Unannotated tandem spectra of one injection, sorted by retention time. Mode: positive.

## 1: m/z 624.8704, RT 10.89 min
226.9504	1000
216.9230	935
200.9510	297
409.0202	255
217.0959	229
353.1140	229
218.9113	209
340.3536	196
352.8956	193
455.1678	186

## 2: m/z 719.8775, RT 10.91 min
226.9502	1000
158.9651	533
227.9559	370
378.9145	356
423.2376	294
200.9545	232
226.9947	214
311.9286	208
404.9416	208
511.8995	204

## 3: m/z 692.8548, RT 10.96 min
226.9495	1000
352.8940	235
200.9478	187
218.9203	187
336.9296	138
252.8754	130
498.9451	130
614.8777	122
502.8635	120
135.0057	115

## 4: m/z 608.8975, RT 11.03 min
200.9496	1000
336.9243	952
404.9094	562
226.9498	368
158.9640	230
337.9374	213
268.9419	160
390.3504	154
606.8873	154
270.9761	149

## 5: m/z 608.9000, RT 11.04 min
200.9505	1000
226.9502	211
270.9754	195
129.9850	166
158.9606	164
336.9235	123
351.1806	91
206.2080	87
135.0016	83
265.9611	83

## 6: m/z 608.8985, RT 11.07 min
200.9511	1000
226.9503	394
336.9273	145
239.9665	125
134.0150	108
158.9612	90
419.2840	88
201.9552	79
425.8912	74
422.2274	73

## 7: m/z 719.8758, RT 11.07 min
226.9503	1000
336.9256	261
242.9198	210
174.9500	202
311.9332	189
158.9695	177
243.9420	174
531.3442	171
228.9692	166
430.9084	164

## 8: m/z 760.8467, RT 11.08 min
226.9509	1000
420.8840	571
352.8975	500
336.9273	295
265.9597	292
422.8875	245
502.8795	236
682.8073	224
362.9194	208
158.9608	196

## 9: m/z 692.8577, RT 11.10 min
352.9019	1000
226.9485	370
362.9292	322
420.8833	283
153.0632	256
422.8807	247
556.8741	247
336.9193	211
232.8953	196
420.9266	190

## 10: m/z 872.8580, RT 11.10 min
226.9535	1000
430.9131	246
602.8162	223
362.9413	176
242.9204	137
259.0007	130
404.9242	130
158.9627	128
265.9651	128
509.2302	128

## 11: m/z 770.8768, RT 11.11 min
226.9517	1000
362.9259	621
430.9134	430
294.9354	285
158.9637	214
227.9540	112
498.8897	100
566.8812	96
363.9452	74
767.5897	74

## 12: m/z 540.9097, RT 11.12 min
200.9532	1000
129.9863	231
197.9831	204
132.9826	196
155.0663	172
226.9481	172
214.0576	166
195.0934	156
179.0959	147
296.8754	147

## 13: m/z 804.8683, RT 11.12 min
226.9499	1000
498.9021	321
362.9222	313
430.9108	257
591.1548	193
533.1675	166
242.9262	160
540.9018	160
243.9478	158
600.8574	158

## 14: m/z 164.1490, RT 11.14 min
134.0957	1000
135.1028	904
149.1203	318
120.0791	262
148.1103	183
134.1214	116
136.1086	61
146.0941	51
121.0874	47
117.0689	46

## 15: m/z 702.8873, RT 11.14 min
226.9511	1000
362.9265	264
158.9642	236
430.9145	142
294.9381	102
363.9245	81
159.9672	61
227.9518	58
90.9747	39
566.8887	39

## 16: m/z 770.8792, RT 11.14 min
226.9518	1000
362.9272	933
430.9122	408
294.9357	197
158.9634	184
566.8903	184
227.9561	132
498.9448	103
431.9102	87
267.0083	70

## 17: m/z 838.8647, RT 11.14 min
430.9107	1000
362.9286	913
226.9516	805
498.9020	338
294.9407	216
158.9625	148
566.8674	141
566.8987	129
352.9132	91
431.9182	86

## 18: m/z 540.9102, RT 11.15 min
200.9523	1000
135.0029	174
270.9807	158
132.9854	127
227.9592	115
393.2311	111
158.9620	109
197.9816	102
131.9979	99
195.0605	97

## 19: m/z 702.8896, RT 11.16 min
226.9529	1000
362.9301	380
294.9402	276
430.9154	173
158.9625	171
228.9594	100
159.9758	58
634.8998	49
208.9539	47
280.1732	47

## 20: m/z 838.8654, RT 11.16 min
430.9165	1000
362.9268	818
226.9499	531
498.9020	296
294.9384	225
158.9638	170
431.9273	126
634.8724	126
135.0018	122
392.9297	106

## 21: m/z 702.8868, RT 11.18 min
226.9526	1000
362.9291	284
158.9628	173
430.9164	137
294.9453	128
227.9574	73
363.9162	56
498.9021	38
393.1775	35
397.1574	34

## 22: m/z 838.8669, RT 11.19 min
226.9506	1000
430.9138	876
362.9277	865
498.9021	428
294.9380	346
566.8901	304
341.1633	128
158.9655	122
295.9351	120
273.1089	107

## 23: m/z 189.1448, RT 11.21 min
134.0947	1000
149.1177	461
148.1158	303
135.1003	256
150.1251	178
174.1148	150
159.0957	148
147.1045	145
130.0658	143
120.9636	138

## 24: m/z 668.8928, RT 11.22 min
226.9501	1000
362.9301	672
430.9141	317
498.9001	307
175.1416	229
309.1665	225
344.8692	222
294.9344	205
465.2151	205
364.9251	201

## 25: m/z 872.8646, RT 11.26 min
226.9525	1000
362.9300	557
566.8724	287
430.9129	199
270.9753	188
770.8682	185
364.9353	173
295.9487	158
216.9191	152
404.9129	152

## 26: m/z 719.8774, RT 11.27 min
226.9509	1000
362.9308	501
243.9385	373
379.9203	288
294.9380	251
430.9081	251
158.9632	236
447.9046	234
717.5825	197
405.3376	182

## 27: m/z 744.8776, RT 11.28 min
336.9270	1000
226.9497	755
200.9517	646
158.9591	337
404.9162	248
270.9819	245
434.8842	239
430.9123	216
88.8646	208
337.9304	202

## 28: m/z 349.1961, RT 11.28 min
319.1490	1000
169.0508	926
148.9788	889
199.1282	796
175.1337	741
331.2033	630

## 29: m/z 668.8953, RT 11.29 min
226.9523	1000
566.8864	403
498.9065	353
362.9255	303
430.9061	278
431.9136	189
667.3951	175
158.9645	169
666.7925	156
245.9445	153

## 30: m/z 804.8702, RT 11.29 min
226.9498	1000
362.9269	652
430.9129	482
702.8571	240
634.8833	224
472.9233	217
567.8895	204
535.0997	195
801.5084	195
467.1488	185

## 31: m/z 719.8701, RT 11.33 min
226.9503	1000
243.9413	367
200.9509	343
158.9646	332
378.9126	332
379.9178	318
311.9222	287
82.8754	242
310.9217	228
227.9523	214

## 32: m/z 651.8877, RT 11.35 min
226.9482	1000
243.9418	346
158.9617	232
129.9874	195
311.9239	166
620.4136	166
447.9238	164
310.9300	161
559.0130	158
235.1259	156

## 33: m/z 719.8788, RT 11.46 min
226.9526	1000
242.9261	238
362.9298	214
243.9304	197
378.9110	194
430.9204	187
447.9270	151
468.8788	143
216.9254	141
381.9611	141

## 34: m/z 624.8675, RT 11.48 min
226.9497	1000
200.9529	558
218.9216	284
354.8917	227
431.9261	218
216.9214	206
532.8325	197
282.9828	188
353.9200	188
158.9632	182

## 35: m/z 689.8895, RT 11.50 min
226.9514	1000
158.9650	452
200.9513	298
216.9219	219
265.9560	216
251.1273	199
362.9319	179
237.1326	176
352.8879	170
430.9047	170

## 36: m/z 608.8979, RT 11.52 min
200.9526	1000
226.9501	562
268.9705	230
201.9561	186
336.9279	186
583.8362	147
349.9422	138
158.9662	132
263.1147	132
135.0003	129

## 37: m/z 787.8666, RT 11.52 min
226.9505	1000
447.8996	346
158.9676	331
430.9174	273
310.9298	265
311.9276	227
362.9303	203
270.9862	201
442.8710	198
653.7817	195

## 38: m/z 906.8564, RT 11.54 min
430.9145	1000
226.9515	761
362.9266	683
566.8914	439
498.9014	372
634.8751	224
431.9247	222
294.9376	193
200.9520	180
567.8892	156

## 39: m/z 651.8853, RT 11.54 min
226.9512	1000
107.9670	264
200.9528	254
270.9831	249
227.9604	241
242.9274	221
158.9552	181
79.9652	176
148.9555	176
649.5602	168

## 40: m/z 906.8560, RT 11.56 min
430.9132	1000
498.9014	663
362.9250	481
226.9499	432
294.9376	375
566.8875	318
567.9011	290
634.8755	256
499.9089	225
635.8748	166

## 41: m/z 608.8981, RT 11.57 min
200.9534	1000
336.9251	792
270.9755	472
404.9060	426
472.9082	359
226.9534	344
158.9606	279
404.9206	264
268.9325	236
449.9168	196

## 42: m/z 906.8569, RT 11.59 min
430.9153	1000
566.8960	669
226.9513	648
498.9088	550
362.9297	446
158.9591	244
431.9237	244
294.9437	233
770.8509	202
437.2072	152

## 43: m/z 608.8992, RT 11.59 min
336.9296	1000
200.9537	989
270.9827	442
226.9556	426
404.9099	404
158.9732	361
265.9716	313
474.9366	234
335.1515	197
201.9596	186

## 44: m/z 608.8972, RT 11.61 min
336.9299	1000
404.9200	790
200.9552	572
226.9530	271
265.9649	262
228.9570	193
447.9135	180
268.9688	174
158.9634	166
266.9587	166

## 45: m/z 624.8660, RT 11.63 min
226.9501	1000
218.9223	431
422.8898	381
362.9294	328
354.8892	278
352.9045	247
270.9763	241
472.9126	241
242.9208	231
364.9418	231

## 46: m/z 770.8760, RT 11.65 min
226.9513	1000
430.9131	449
362.9261	416
294.9396	146
498.9056	122
431.9144	104
295.9476	78
90.9785	71
455.1832	68
218.9249	59

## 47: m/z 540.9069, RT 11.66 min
200.9515	1000
226.9473	228
130.0025	125
265.9632	118
135.0010	110
300.9259	110
471.3617	105
130.9869	103
335.2001	99
292.9560	97

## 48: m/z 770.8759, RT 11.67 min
226.9508	1000
362.9266	722
430.9139	625
294.9391	375
498.9052	113
158.9641	112
200.9463	81
404.9111	60
432.9175	57
634.8671	55

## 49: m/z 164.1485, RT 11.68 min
135.1033	1000
134.0947	687
149.1154	252
120.0808	247
148.1093	147
136.1071	145
150.1204	128
107.0670	104
107.0865	91
118.0679	84

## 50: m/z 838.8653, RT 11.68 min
430.9145	1000
226.9498	712
362.9254	471
498.9034	238
294.9384	174
200.9488	117
432.9391	105
500.8999	99
566.8876	92
558.8649	87

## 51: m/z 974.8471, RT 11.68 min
362.9268	1000
226.9513	899
566.8868	796
430.9137	789
498.9019	626
702.8614	585
158.9651	322
634.8804	312
574.8660	249
241.0629	235

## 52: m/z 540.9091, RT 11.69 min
200.9521	1000
226.9530	391
175.9514	210
129.9905	181
270.9739	167
158.9657	154
339.0146	154
141.0470	124
265.9664	124
135.0031	121

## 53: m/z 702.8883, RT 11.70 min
226.9499	1000
362.9255	209
294.9390	126
158.9649	106
363.9297	70
430.9147	62
227.9537	60
699.5678	38
498.9082	31
159.9643	30

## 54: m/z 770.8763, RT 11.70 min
430.9147	1000
362.9263	457
226.9518	425
498.9020	370
566.8864	369
294.9391	156
634.8731	148
702.8555	98
432.9322	77
379.9271	72

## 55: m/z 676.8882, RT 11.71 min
404.9102	1000
336.9239	727
540.8852	406
200.9516	289
472.9031	271
270.9787	237
362.9250	211
674.6225	211
281.0013	167
349.1182	161

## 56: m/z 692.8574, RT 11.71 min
226.9495	1000
158.9650	675
216.9227	613
354.8971	467
336.9241	361
265.9652	334
270.9796	311
294.9413	308
559.0485	261
352.8945	242

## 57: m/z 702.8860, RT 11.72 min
226.9500	1000
362.9254	218
158.9622	151
294.9379	119
363.9244	81
227.9520	65
430.9113	61
566.8909	37
364.9239	31
568.8542	25

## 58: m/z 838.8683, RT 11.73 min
430.9141	1000
362.9237	984
226.9505	770
566.8864	379
294.9386	299
498.8945	281
634.8755	125
159.0419	104
431.9164	101
570.0605	101

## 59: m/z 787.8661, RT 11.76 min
226.9486	1000
430.9172	371
158.9635	342
628.8604	184
515.8837	175
778.8005	163
325.0490	153
352.9167	148
427.1366	148
278.1686	146

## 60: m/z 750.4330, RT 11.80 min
709.3792	1000
710.3884	456
711.3825	303
158.9625	274
265.9661	201
226.9526	199
216.9189	148
227.9629	133
545.9058	119
175.0345	109

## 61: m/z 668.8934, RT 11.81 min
226.9501	1000
362.9295	379
430.9160	373
200.9552	272
498.8965	242
295.0999	217
566.9007	208
329.0280	202
283.2610	199
260.9527	183

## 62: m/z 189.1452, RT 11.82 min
134.0959	1000
149.1216	660
173.1140	192
189.1422	127
131.0742	112
108.9051	110
149.1426	95
135.0976	87
106.9080	85
174.1382	82

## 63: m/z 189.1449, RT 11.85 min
134.0965	1000
150.1243	537
149.1210	206
160.1119	189
117.0649	184
173.1102	178
161.1023	175
174.1335	167
159.0979	164
130.0755	161

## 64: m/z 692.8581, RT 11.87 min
226.9510	1000
200.9510	668
158.9641	583
216.9232	489
352.8970	395
218.9155	319
336.9297	319
354.8979	234
347.1851	201
440.0358	201

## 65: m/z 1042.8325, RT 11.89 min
226.9500	1000
430.9177	760
498.9015	710
566.8876	617
702.8630	495
362.9321	436
770.8464	396
228.9588	352
703.8550	280
634.8762	271

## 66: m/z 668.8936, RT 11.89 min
226.9505	1000
430.9182	574
158.9648	432
566.9133	309
336.9233	279
294.9359	237
362.9201	195
437.1807	184
532.2568	181
311.9250	176

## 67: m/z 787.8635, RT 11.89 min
226.9539	1000
362.9290	459
430.9193	454
242.9433	211
337.9329	202
467.9389	202
270.9784	199
294.9371	191
242.9650	188
243.9438	176

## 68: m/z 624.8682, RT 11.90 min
226.9542	1000
218.9160	323
352.8905	266
216.9244	257
202.9897	242
434.8795	242
228.9558	233
158.9650	202
200.9533	190
256.9593	187

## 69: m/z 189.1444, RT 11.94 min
134.0949	1000
149.1205	350
174.1153	286
148.1169	224
160.1085	172
172.1092	162
135.1006	159
159.0928	148
150.1203	137
93.0711	135

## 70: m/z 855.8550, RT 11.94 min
226.9545	1000
362.9243	392
242.9242	317
430.9112	281
447.8967	254
158.9614	244
582.8959	239
583.8844	229
472.9021	224
378.8970	201

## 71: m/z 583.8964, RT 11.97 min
226.9521	1000
158.9632	308
244.9412	207
242.9245	166
311.1301	145
252.8785	125
178.0805	120
404.9357	118
495.1913	118
581.3793	118

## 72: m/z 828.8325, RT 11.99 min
226.9522	1000
164.1434	312
354.8879	235
362.9327	223
420.8857	223
421.8864	211
430.9135	170
422.8810	168
488.8750	168
685.4368	166

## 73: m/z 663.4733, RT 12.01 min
551.3328	1000
495.2661	926
607.3884	575
608.3992	558
496.2650	363
552.3250	337
226.9514	238
362.9235	215
352.8986	207
553.3400	190

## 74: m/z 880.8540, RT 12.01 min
217.1061	1000
226.9526	368
294.9361	272
218.1094	262
605.9081	234
540.8876	230
676.8773	161
430.9121	157
217.1595	144
215.0851	136

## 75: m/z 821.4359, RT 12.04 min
685.4373	1000
226.9495	589
379.9256	296
687.4467	253
350.9411	204
301.2107	201
157.0808	193
420.8863	190
556.8660	190
686.4421	187

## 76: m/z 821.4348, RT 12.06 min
685.4421	1000
226.9525	688
687.4443	337
686.4401	319
237.1069	214
447.8961	211
540.9105	204
498.8915	192
420.8973	180
194.0954	173

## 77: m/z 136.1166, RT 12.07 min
121.0881	1000
120.0803	570
106.0648	250
134.0957	159
122.0927	101
91.0517	60
119.0724	58
93.0678	48
70.0291	43
107.0907	40

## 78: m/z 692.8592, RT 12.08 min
226.9498	1000
216.9220	328
200.9478	263
294.9372	240
336.9259	213
158.9622	206
218.9173	182
352.8993	178
421.2317	178
190.0977	162

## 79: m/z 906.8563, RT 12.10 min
430.9134	1000
362.9280	427
226.9511	393
498.9001	273
566.8923	258
158.9672	182
294.9366	99
702.8502	93
499.9133	82
703.8763	80

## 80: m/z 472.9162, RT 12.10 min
200.9501	1000
158.9622	505
233.0872	244
470.4035	220
155.9703	199
470.2525	199
136.1134	196
225.0094	192
320.2639	192
401.2679	189

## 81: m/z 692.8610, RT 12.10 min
226.9532	1000
352.8979	411
336.9290	379
690.6074	212
226.9210	167
362.9279	164
132.9877	160
216.9209	142
544.8546	142
354.9080	137

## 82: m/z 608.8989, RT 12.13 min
336.9266	1000
404.9180	830
226.9501	616
200.9538	532
270.9770	338
265.9604	284
324.9074	173
444.7778	170
230.0015	162
268.9721	154

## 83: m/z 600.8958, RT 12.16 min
226.9522	1000
430.9148	611
158.9638	436
227.9503	426
416.8847	238
362.9250	221
294.9317	215
498.9120	215
336.9221	191
243.9403	188

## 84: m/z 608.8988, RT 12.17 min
200.9532	1000
337.9468	161
268.9360	134
265.9649	122
158.9635	119
243.9398	106
336.9287	89
365.1785	85
605.3917	85
226.9538	83

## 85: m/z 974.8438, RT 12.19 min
226.9523	1000
566.8919	841
498.9057	743
430.9117	714
362.9276	559
702.8646	422
770.8558	203
434.9939	171
635.8604	171
158.9648	168

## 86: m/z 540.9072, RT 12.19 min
200.9521	1000
226.9506	420
129.9854	252
158.9632	230
134.9967	213
366.9067	173
398.2917	158
301.1855	151
429.3506	146
497.3778	132

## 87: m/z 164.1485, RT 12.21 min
135.1035	1000
134.0951	446
120.0803	221
148.1124	179
149.1164	158
136.1053	92
121.0867	91
122.0917	74
150.1286	63
117.0583	59

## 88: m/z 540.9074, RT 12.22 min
200.9524	1000
158.9596	484
242.9333	173
124.0456	167
233.1875	167
197.9818	161
226.9480	158
263.1333	156
129.9868	153
268.9372	153

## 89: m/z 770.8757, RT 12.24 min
226.9513	1000
362.9264	757
430.9172	509
294.9396	273
158.9630	266
498.9011	111
363.9293	100
135.0084	71
497.2765	70
227.9723	67

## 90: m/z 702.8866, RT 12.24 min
226.9521	1000
362.9289	243
294.9391	143
430.9134	69
158.9657	68
363.9374	62
159.9665	46
227.9520	35
211.0964	32
498.9060	32

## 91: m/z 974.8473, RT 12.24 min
430.9104	1000
226.9518	846
566.8877	432
498.9017	399
362.9283	397
634.8781	203
634.9584	175
567.8871	156
200.9505	135
158.9679	122

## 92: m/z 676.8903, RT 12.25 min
336.9270	1000
404.9117	688
226.9575	538
200.9504	431
472.8970	419
406.9473	333
337.9348	327
469.9183	281
407.9783	248
270.9829	229

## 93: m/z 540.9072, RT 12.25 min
200.9527	1000
135.0014	292
129.9894	157
158.9607	157
209.1145	151
537.4024	149
242.9246	127
271.1618	118
137.0068	113
338.9538	113

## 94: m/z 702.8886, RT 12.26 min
226.9523	1000
362.9265	240
158.9647	210
294.9395	131
430.9249	117
227.9534	89
570.8630	43
381.3152	29
336.9308	27
158.9913	25

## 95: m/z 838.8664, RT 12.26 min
430.9138	1000
226.9511	857
362.9285	841
498.9048	358
158.9621	295
294.9417	263
566.8937	106
431.9127	83
434.9160	83
770.8771	80

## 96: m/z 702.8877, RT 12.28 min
226.9505	1000
362.9268	224
158.9619	178
430.9168	70
200.9550	62
227.9545	57
129.9841	52
294.9388	49
498.9050	39
169.0405	29

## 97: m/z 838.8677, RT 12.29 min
430.9116	1000
362.9242	954
226.9498	627
498.8976	417
294.9356	177
566.8918	158
431.9077	143
158.9607	126
363.9305	114
437.1366	66

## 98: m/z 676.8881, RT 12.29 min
404.9163	1000
336.9253	738
472.9033	483
265.9606	372
401.9423	328
226.9484	317
540.8844	317
201.9578	307
158.9647	214
543.4880	214

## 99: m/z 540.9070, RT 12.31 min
200.9516	1000
226.9494	195
135.0014	184
129.9855	95
132.9849	91
177.0538	85
414.2672	85
106.9545	83
301.2121	83
221.9711	79

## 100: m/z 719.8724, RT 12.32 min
226.9507	1000
158.9623	509
310.9303	271
243.9476	226
540.8904	185
378.9094	177
379.1165	174
200.9543	165
225.0744	165
565.3808	165

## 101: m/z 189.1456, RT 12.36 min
134.0963	1000
149.1177	887
148.1104	154
136.1014	126
135.1000	117
173.1031	115
175.1311	108
146.0952	106
174.1253	106
128.9651	100

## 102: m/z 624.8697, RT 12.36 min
226.9496	1000
216.9214	366
158.9642	271
200.9507	219
362.9268	203
227.8236	198
337.9268	195
265.9779	182
338.9263	179
313.2462	165

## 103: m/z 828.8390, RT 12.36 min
226.9507	1000
158.9686	505
362.9285	428
420.8864	378
570.8594	368
421.9010	295
498.8934	279
336.9191	270
430.9140	267
354.8987	244

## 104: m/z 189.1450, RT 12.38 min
134.0959	1000
149.1165	741
174.1130	278
135.0996	232
133.0740	145
175.1330	138
136.1054	135
118.0630	118
148.1077	99
116.0626	96

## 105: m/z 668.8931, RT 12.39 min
226.9459	1000
566.8874	361
430.9172	352
362.9234	317
158.9637	281
310.9244	223
498.8918	220
462.8727	217
228.9686	185
328.8880	176

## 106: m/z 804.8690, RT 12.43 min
226.9496	1000
430.9149	414
498.9035	276
362.9236	192
666.9163	173
770.8398	173
498.8463	170
216.9239	165
294.9210	162
200.9466	159

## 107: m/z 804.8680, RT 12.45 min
226.9507	1000
634.8782	261
498.9087	258
540.8663	205
711.8020	202
801.6743	199
760.8412	196
430.9169	186
351.1808	180
635.0264	180

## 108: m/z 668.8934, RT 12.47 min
226.9537	1000
362.9226	413
634.8970	243
294.9379	238
566.8884	203
430.9128	167
498.9076	167
396.8987	162
216.9304	147
397.2357	147

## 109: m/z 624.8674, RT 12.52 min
226.9541	1000
158.9661	612
200.9505	312
294.9410	300
216.9247	255
210.1212	245
227.9582	224
340.3750	200
435.1919	188
352.9072	182

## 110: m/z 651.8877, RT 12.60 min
226.9498	1000
200.9526	355
158.9622	286
362.9389	187
242.9276	147
106.9779	143
380.0412	136
175.9547	134
243.9412	134
568.8339	127

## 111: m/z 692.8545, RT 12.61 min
226.9496	1000
352.8967	446
216.9240	242
158.9633	239
336.9299	200
218.9182	197
430.9061	195
294.9348	183
239.1017	162
265.9514	153

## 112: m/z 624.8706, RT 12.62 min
226.9507	1000
352.8933	688
420.8864	337
430.9029	284
422.8726	276
366.9095	251
216.9241	238
404.9149	227
227.9570	202
294.9377	199

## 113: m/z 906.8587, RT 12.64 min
430.9172	1000
362.9288	640
498.9001	535
226.9507	325
566.8925	261
634.8801	237
158.9629	233
702.8550	195
294.9405	120
568.8835	116

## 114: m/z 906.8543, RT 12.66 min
430.9140	1000
362.9247	603
498.9007	467
566.8864	425
294.9386	397
226.9495	380
158.9660	136
469.9243	122
732.8924	94
568.8840	92

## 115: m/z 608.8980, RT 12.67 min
200.9509	1000
336.9282	323
265.9609	185
226.9510	164
588.4019	119
154.9752	115
205.0443	114
607.3848	103
228.9551	100
352.2567	100

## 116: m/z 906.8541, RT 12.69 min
430.9151	1000
498.9015	398
362.9285	389
226.9503	380
566.8874	186
158.9586	120
294.9453	104
500.9088	98
472.9054	85
363.9362	83

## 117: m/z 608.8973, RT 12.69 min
200.9521	1000
226.9506	362
336.9258	304
129.9866	213
158.9635	170
227.9562	119
201.9568	117
217.0326	117
415.4270	117
426.0610	117

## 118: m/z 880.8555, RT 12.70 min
226.9521	1000
608.8733	538
676.8558	417
472.8987	397
540.9006	303
362.9304	260
294.9384	254
404.9128	238
634.9058	231
430.9162	218

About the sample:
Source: Acropora yongei
Instrument: maXis
Sample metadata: extract: 70% methanol; method: C18 UPLC, positive ESI, maXis Q-TOF; material: coral tissue extract
Study: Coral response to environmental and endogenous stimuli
